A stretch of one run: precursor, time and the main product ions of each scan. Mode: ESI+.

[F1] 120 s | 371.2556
# mz, Relative (%)
57.071, 3
71.084, 1
101.061, 5
111.048, 1
121.029, 2
129.054, 13
133.086, 2
147.063, 3
149.022, 11
241.181, 2
259.191, 4
268.265, 4
282.277, 2
285.017, 3
336.293, 3
353.299, 2
355.070, 4
371.254, 100

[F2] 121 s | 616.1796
# mz, Relative (%)
104.106, 1
338.235, 1
433.292, 2
451.216, 1
453.222, 1
475.270, 1
498.153, 2
513.197, 1
534.342, 2
557.163, 15
557.285, 1
581.408, 1
614.183, 1
616.176, 100

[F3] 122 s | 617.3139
# mz, Relative (%)
104.107, 6
339.251, 6
473.265, 34
532.335, 100
557.163, 7
558.164, 17
599.457, 12
615.483, 4
617.312, 77

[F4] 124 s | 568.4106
# mz, Relative (%)
184.072, 16
492.342, 9
510.355, 100
568.410, 14

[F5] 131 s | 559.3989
# mz, Relative (%)
226.189, 1
277.212, 1
291.235, 1
317.264, 1
319.225, 5
437.244, 2
439.208, 1
445.406, 2
463.378, 2
476.182, 2
499.280, 2
500.280, 7
506.425, 3
523.481, 3
524.434, 2
524.452, 1
541.459, 3
559.395, 100

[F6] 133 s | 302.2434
# mz, Relative (%)
57.071, 2
59.066, 5
81.073, 3
95.085, 2
124.999, 2
181.983, 2
225.225, 7
240.099, 6
254.285, 2
284.306, 12
285.239, 7
286.189, 3
302.245, 100

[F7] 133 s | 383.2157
# mz, Relative (%)
104.993, 4
301.136, 27
301.210, 100
351.289, 7
383.213, 83

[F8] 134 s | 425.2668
# mz, Relative (%)
59.064, 1
121.100, 1
327.291, 2
337.275, 2
365.199, 3
365.229, 4
389.342, 20
407.351, 16
425.266, 100

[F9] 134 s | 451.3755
# mz, Relative (%)
121.100, 3
125.098, 5
273.226, 6
317.249, 5
352.316, 4
389.343, 6
391.205, 6
391.358, 29
397.348, 14
405.364, 9
405.378, 6
415.356, 60
416.323, 8
433.366, 38
434.163, 6
434.334, 4
434.342, 10
451.373, 100

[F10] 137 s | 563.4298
# mz, Relative (%)
86.096, 1
162.953, 4
163.958, 1
283.186, 11
301.209, 2
339.246, 3
342.311, 1
503.247, 2
503.328, 1
504.256, 16
505.254, 1
545.421, 1
563.427, 100

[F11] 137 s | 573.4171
# mz, Relative (%)
261.043, 1
279.053, 1
453.182, 23
471.195, 10
513.109, 2
513.199, 1
513.233, 1
513.322, 7
555.438, 7
573.416, 100

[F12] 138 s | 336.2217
# mz, Relative (%)
238.215, 4
295.193, 100
296.201, 5
313.204, 51
319.280, 11
331.212, 11
336.221, 10

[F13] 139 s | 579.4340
# mz, Relative (%)
263.228, 3
301.140, 78
301.210, 45
403.359, 4
421.363, 3
519.209, 6
561.485, 19
579.436, 100

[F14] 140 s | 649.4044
# mz, Relative (%)
319.195, 100
337.208, 34
393.230, 45
589.262, 33
589.391, 12
589.410, 19
617.474, 85

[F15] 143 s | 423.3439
# mz, Relative (%)
112.990, 2
133.101, 1
184.073, 3
201.167, 1
208.000, 2
282.163, 11
291.167, 3
321.211, 7
322.214, 25
323.225, 4
339.221, 2
340.221, 8
363.246, 5
363.324, 1
405.340, 3
405.377, 2
406.304, 2
423.343, 100

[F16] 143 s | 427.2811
# mz, Relative (%)
307.231, 7
324.325, 100
427.281, 86

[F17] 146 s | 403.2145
# mz, Relative (%)
284.266, 3
321.211, 26
339.220, 6
343.199, 8
361.208, 1
362.239, 3
385.294, 1
403.212, 100

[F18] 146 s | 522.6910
# mz, Relative (%)
104.107, 22
125.002, 9
184.072, 100
339.289, 11
403.213, 80
421.225, 7
463.138, 7
463.219, 36
468.401, 7
477.222, 21
481.235, 11
504.284, 15
504.337, 46
504.423, 27
505.344, 12
505.422, 50

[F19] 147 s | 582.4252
# mz, Relative (%)
104.107, 5
184.072, 13
441.763, 15
506.361, 7
524.370, 100
582.425, 10

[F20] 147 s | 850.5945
# mz, Relative (%)
465.235, 18
487.277, 16
546.352, 67
568.332, 8
850.590, 100

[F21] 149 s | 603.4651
# mz, Relative (%)
321.210, 100
339.221, 33
546.353, 5
603.466, 95

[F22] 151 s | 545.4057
# mz, Relative (%)
104.107, 2
146.980, 1
327.226, 1
485.217, 5
485.289, 1
486.267, 1
487.279, 19
527.404, 2
545.413, 100

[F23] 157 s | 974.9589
# mz, Relative (%)
581.243, 13
637.307, 100
638.310, 18
654.332, 17
659.289, 74
660.292, 12
974.962, 58

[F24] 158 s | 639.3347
# mz, Relative (%)
337.024, 4
338.027, 4
394.090, 4
395.091, 4
526.184, 10
527.186, 26
582.247, 23
583.250, 100

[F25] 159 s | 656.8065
# mz, Relative (%)
525.180, 10
527.186, 5
528.186, 5
581.242, 41
582.246, 12
583.249, 22
584.251, 36
637.306, 100
638.310, 23
639.312, 28
640.315, 88
654.331, 13
656.809, 19

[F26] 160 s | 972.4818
# mz, Relative (%)
581.243, 15
637.306, 100
638.310, 22
654.332, 30
655.336, 6
972.483, 18

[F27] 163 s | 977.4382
# mz, Relative (%)
659.287, 100
660.290, 19
977.437, 70

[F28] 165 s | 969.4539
# mz, Relative (%)
643.313, 14
651.302, 8
651.801, 5
659.289, 98
660.290, 11
661.322, 6
909.570, 5
969.451, 100

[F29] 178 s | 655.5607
# mz, Relative (%)
59.061, 13
339.248, 7
526.185, 9
582.243, 37
619.485, 9
638.309, 100
655.559, 70

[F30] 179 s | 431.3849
# mz, Relative (%)
59.064, 3
95.096, 4
131.086, 5
173.128, 2
175.149, 4
191.144, 5
228.193, 14
244.189, 29
311.293, 8
312.297, 18
339.215, 8
373.240, 7
396.343, 7
431.388, 100

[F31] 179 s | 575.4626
# mz, Relative (%)
125.095, 1
145.103, 1
149.021, 1
277.214, 1
279.231, 1
280.160, 1
411.317, 2
428.310, 2
441.372, 1
459.382, 1
482.389, 2
515.202, 1
515.341, 2
521.443, 3
539.444, 9
557.383, 6
557.451, 14
575.463, 100

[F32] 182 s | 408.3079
# mz, Relative (%)
81.019, 12
94.026, 4
150.088, 4
164.105, 6
178.119, 7
192.136, 6
195.122, 5
206.150, 10
220.166, 7
221.175, 64
222.181, 5
248.161, 6
250.177, 100
266.172, 33
362.303, 23
391.344, 4
406.293, 20
408.308, 66

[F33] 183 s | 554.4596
# mz, Relative (%)
223.063, 24
225.042, 4
266.998, 14
281.052, 13
285.011, 5
297.083, 6
299.061, 5
355.069, 61
371.102, 100
372.103, 9
537.154, 8
537.435, 17
554.462, 34

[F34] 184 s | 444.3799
# mz, Relative (%)
59.062, 100
381.373, 13
409.365, 6
427.341, 5
427.379, 7
444.380, 86

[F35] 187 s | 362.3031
# mz, Relative (%)
57.071, 6
71.085, 5
95.087, 5
123.116, 5
253.253, 24
271.262, 11
327.288, 100
345.300, 53
362.301, 23

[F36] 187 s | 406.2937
# mz, Relative (%)
109.099, 2
149.023, 3
248.157, 1
266.169, 22
283.262, 19
323.226, 5
389.326, 2
406.293, 100

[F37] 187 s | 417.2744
# mz, Relative (%)
71.089, 1
95.086, 1
147.114, 1
297.121, 2
301.143, 1
335.125, 5
354.349, 1
364.362, 2
381.290, 3
381.314, 4
399.326, 9
417.275, 100

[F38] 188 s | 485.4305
# mz, Relative (%)
100.111, 41
323.227, 38
324.230, 100
341.237, 17
342.239, 39
365.207, 13
384.249, 15
407.349, 5
409.265, 5
425.217, 5
425.256, 10
425.320, 5
432.382, 11
450.391, 8
467.386, 5
468.416, 7
485.429, 63

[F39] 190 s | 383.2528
# mz, Relative (%)
301.141, 6
323.225, 100
341.236, 43
359.248, 6
383.254, 30

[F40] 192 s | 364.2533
# mz, Relative (%)
253.252, 7
254.255, 7
255.260, 13
273.267, 4
323.225, 75
327.289, 9
328.290, 7
329.295, 100
341.235, 32
347.305, 68

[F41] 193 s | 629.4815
# mz, Relative (%)
59.062, 1
184.069, 1
199.019, 1
285.168, 3
453.364, 2
569.386, 2
571.212, 2
576.462, 1
597.452, 1
611.471, 2
629.477, 100

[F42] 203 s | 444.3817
# mz, Relative (%)
59.062, 78
199.167, 4
311.295, 7
323.224, 13
324.227, 26
341.231, 3
342.241, 6
381.375, 9
384.248, 6
395.314, 9
409.364, 3
427.373, 5
444.379, 100

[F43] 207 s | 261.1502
# mz, Relative (%)
98.975, 100
99.982, 43
140.000, 27
141.004, 30
159.031, 31
160.032, 10
177.043, 7
178.009, 5

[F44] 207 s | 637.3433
# mz, Relative (%)
165.029, 2
241.060, 1
297.124, 3
337.020, 2
353.186, 10
393.086, 1
525.180, 2
525.214, 4
577.373, 1
581.245, 6
581.278, 14
635.291, 1
637.341, 100

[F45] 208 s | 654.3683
# mz, Relative (%)
353.186, 6
525.216, 5
581.241, 10
581.277, 10
637.304, 68
637.340, 100
654.370, 18

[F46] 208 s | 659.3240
# mz, Relative (%)
133.086, 1
599.351, 2
657.171, 1
657.220, 1
659.322, 100

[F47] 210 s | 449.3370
# mz, Relative (%)
59.063, 100
399.330, 4
417.333, 7
431.349, 5
431.382, 21

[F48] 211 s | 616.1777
# mz, Relative (%)
498.144, 1
557.161, 12
598.404, 1
614.187, 1
616.176, 100

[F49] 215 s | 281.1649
# mz, Relative (%)
121.030, 8
123.034, 4
149.023, 66
150.026, 83
151.028, 100
205.085, 5
206.088, 4
207.090, 18
263.235, 4
281.166, 19

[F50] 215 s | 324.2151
# mz, Relative (%)
149.023, 100
180.978, 4
205.084, 25
279.157, 48
307.194, 4
324.217, 51

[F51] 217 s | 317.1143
# mz, Relative (%)
57.073, 5
98.975, 21
116.985, 8
172.941, 4
256.963, 100
274.976, 23
281.251, 5
300.265, 6
317.115, 84

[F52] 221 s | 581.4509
# mz, Relative (%)
59.062, 1
147.115, 1
191.157, 1
283.106, 1
295.107, 2
301.141, 1
301.178, 1
302.220, 1
351.254, 1
423.319, 1
521.298, 1
522.224, 1
527.478, 1
528.493, 1
545.488, 5
546.497, 1
563.501, 8
581.453, 100

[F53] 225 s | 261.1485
# mz, Relative (%)
98.975, 100
99.978, 31
116.985, 7
140.001, 27
140.962, 11
141.003, 19
158.994, 15
159.031, 18
159.048, 5
160.002, 5
160.035, 33
178.011, 10
178.044, 10
200.059, 4
201.038, 4
201.059, 24
220.087, 8

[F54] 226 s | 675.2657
# mz, Relative (%)
184.074, 2
285.171, 3
397.298, 2
407.140, 5
415.302, 1
415.311, 2
528.307, 2
563.208, 1
615.186, 9
615.219, 5
615.430, 4
615.451, 1
616.181, 1
617.184, 9
639.457, 1
657.496, 1
658.434, 3
675.263, 100

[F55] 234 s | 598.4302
# mz, Relative (%)
405.372, 100
429.374, 7
447.382, 4
527.373, 5
527.480, 12
545.381, 13
545.491, 27
563.503, 23
581.407, 8
581.511, 38
598.437, 96

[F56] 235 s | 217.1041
# mz, Relative (%)
55.057, 4
98.976, 15
157.018, 16
157.103, 5
174.992, 3
217.105, 100

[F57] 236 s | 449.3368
# mz, Relative (%)
59.062, 100
403.384, 6
431.379, 6

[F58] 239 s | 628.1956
# mz, Relative (%)
207.033, 4
223.063, 28
266.998, 20
281.050, 18
285.010, 5
297.081, 7
299.061, 5
341.018, 16
355.069, 94
371.100, 100
429.088, 16
445.119, 24
593.156, 5
628.195, 54

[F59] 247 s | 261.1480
# mz, Relative (%)
98.975, 100
99.980, 17
140.003, 56
141.005, 39
158.012, 6
158.997, 19
159.010, 9
159.027, 4
159.996, 9
160.034, 30
200.967, 19
201.061, 10

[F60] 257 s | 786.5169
# mz, Relative (%)
59.062, 3
124.999, 5
184.072, 84
193.120, 4
396.295, 4
483.244, 5
617.308, 6
786.518, 100

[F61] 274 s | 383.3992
# mz, Relative (%)
81.070, 7
95.093, 4
301.140, 100
305.891, 5
322.989, 8
323.207, 11
351.328, 17
383.398, 42

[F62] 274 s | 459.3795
# mz, Relative (%)
207.099, 5
301.141, 15
301.209, 2
305.243, 6
316.968, 2
399.300, 2
442.336, 4
459.381, 100

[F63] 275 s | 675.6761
# mz, Relative (%)
184.072, 100
185.075, 37
186.076, 16
321.317, 7
338.341, 50
616.177, 56
675.679, 15

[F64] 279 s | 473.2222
# mz, Relative (%)
147.020, 11
147.116, 4
165.029, 6
229.002, 4
249.066, 8
305.033, 5
305.129, 13
361.096, 8
361.192, 32
417.159, 100
417.256, 16
473.222, 40

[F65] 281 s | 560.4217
# mz, Relative (%)
88.111, 22
383.315, 3
473.334, 8
525.367, 5
542.456, 7
560.422, 100

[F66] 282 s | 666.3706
# mz, Relative (%)
509.184, 11
565.247, 9
621.310, 93
666.367, 100

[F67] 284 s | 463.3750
# mz, Relative (%)
95.090, 1
135.115, 1
184.070, 3
342.013, 1
403.210, 2
403.357, 1
431.358, 1
445.271, 8
445.368, 3
445.403, 7
445.426, 1
446.120, 5
446.371, 1
463.375, 100

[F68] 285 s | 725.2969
# mz, Relative (%)
184.073, 4
643.293, 100
684.237, 24
725.296, 46

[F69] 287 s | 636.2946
# mz, Relative (%)
184.072, 17
293.238, 8
341.096, 5
558.823, 23
576.308, 18
576.325, 18
576.820, 18
601.453, 30
601.495, 12
601.535, 6
618.469, 18
618.545, 18
619.290, 100
619.488, 31
621.311, 46
621.349, 18

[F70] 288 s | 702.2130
# mz, Relative (%)
223.063, 17
266.998, 12
281.050, 15
285.010, 3
297.083, 11
299.061, 5
315.092, 3
341.018, 24
355.070, 68
359.029, 7
371.102, 66
429.089, 47
445.120, 50
519.139, 4
644.297, 16
667.177, 15
685.184, 4
702.215, 100

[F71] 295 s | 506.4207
# mz, Relative (%)
88.077, 22
88.112, 100
386.359, 7
506.421, 29

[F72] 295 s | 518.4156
# mz, Relative (%)
83.087, 4
88.114, 7
100.112, 36
159.065, 14
262.254, 10
280.260, 3
381.298, 7
431.346, 2
483.412, 8
500.480, 6
518.423, 100

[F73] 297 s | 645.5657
# mz, Relative (%)
88.113, 10
525.896, 1
558.461, 4
585.270, 1
585.473, 1
610.483, 1
627.457, 1
627.488, 1
628.425, 2
645.567, 100

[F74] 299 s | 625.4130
# mz, Relative (%)
105.070, 19
371.258, 1
376.812, 4
519.326, 1
565.273, 5
565.417, 6
625.407, 100

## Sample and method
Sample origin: Homo sapiens
Preparation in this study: Serum lipid extraction.
Material: serum
Method: LC-QTOF positive mode
Clinical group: benign multiple sclerosis
Study: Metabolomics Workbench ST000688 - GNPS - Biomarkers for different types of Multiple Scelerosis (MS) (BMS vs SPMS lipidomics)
